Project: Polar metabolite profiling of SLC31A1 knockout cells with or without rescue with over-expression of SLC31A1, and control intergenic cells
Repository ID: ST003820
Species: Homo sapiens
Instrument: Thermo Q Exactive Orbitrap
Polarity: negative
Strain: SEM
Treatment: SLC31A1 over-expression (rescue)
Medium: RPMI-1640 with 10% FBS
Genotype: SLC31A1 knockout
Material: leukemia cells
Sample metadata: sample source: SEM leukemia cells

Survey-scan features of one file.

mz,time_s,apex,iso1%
718.762,1072,1.5e7,-
738.758,1072,9.1e6,-
202.953,1072,7.8e6,-
559.815,1072,7.4e6,10
652.790,1072,6.7e6,8
228.932,1074,1.7e8,-
162.960,1074,1.6e8,-
334.896,1074,1.4e8,-
400.868,1074,1.4e8,4
268.924,1074,7.6e7,3
440.861,1074,7.0e7,-
294.904,1074,6.0e7,4
367.882,1074,3.5e7,-
612.797,1074,3.5e7,8
546.825,1074,3.2e7,-
824.726,1074,2.5e7,-
166.957,1074,1.6e7,3
312.914,1074,1.5e7,-
480.854,1074,1.3e7,-
930.690,1074,1.2e7,-
791.740,1074,6.7e6,-
771.744,1074,6.6e6,-
864.719,1074,5.0e6,10
844.722,1074,5.0e6,-
758.754,1074,5.0e6,-
122.968,1075,5.6e7,-
188.939,1075,4.2e7,3
206.950,1075,1.3e7,3
80.012,1077,9.7e6,3
80.012,1086,7.8e6,-
408.855,1086,4.4e6,13
96.988,1086,4.4e6,-
562.799,1088,4.3e6,7
456.835,1089,1.1e7,5
522.807,1089,5.9e6,7
350.870,1089,2.2e7,3
416.842,1089,1.9e7,5
284.898,1091,4.7e6,3
244.906,1091,3.6e7,3
310.878,1091,2.3e7,3
432.816,1092,9.0e6,6
472.809,1092,5.7e6,6
178.934,1093,2.0e7,-
139.976,1093,8.1e6,-
204.913,1094,2.8e7,-
326.852,1094,1.6e7,4
366.844,1094,1.2e7,4
448.790,1094,6.0e6,7
260.880,1096,2.1e7,2
138.942,1096,1.3e7,-
182.931,1096,7.9e6,2
382.818,1096,7.3e6,3
342.826,1097,9.0e6,4
220.887,1101,2.6e7,-
116.960,1101,1.9e7,1
139.976,1101,1.1e7,-
276.854,1101,1.0e7,2
236.861,1102,1.3e7,2
95.986,1102,1.0e7,-
198.905,1102,5.6e6,2
358.800,1102,4.9e6,3
160.949,1104,6.2e6,2
94.981,1122,2.1e7,-
153.997,1124,6.9e6,-
94.981,1140,2.2e7,-
153.997,1140,6.4e6,-
94.981,1155,2.3e7,-
153.997,1160,6.3e6,-
153.997,1170,6.2e6,-
94.981,1183,2.4e7,-
94.981,1188,2.5e7,-
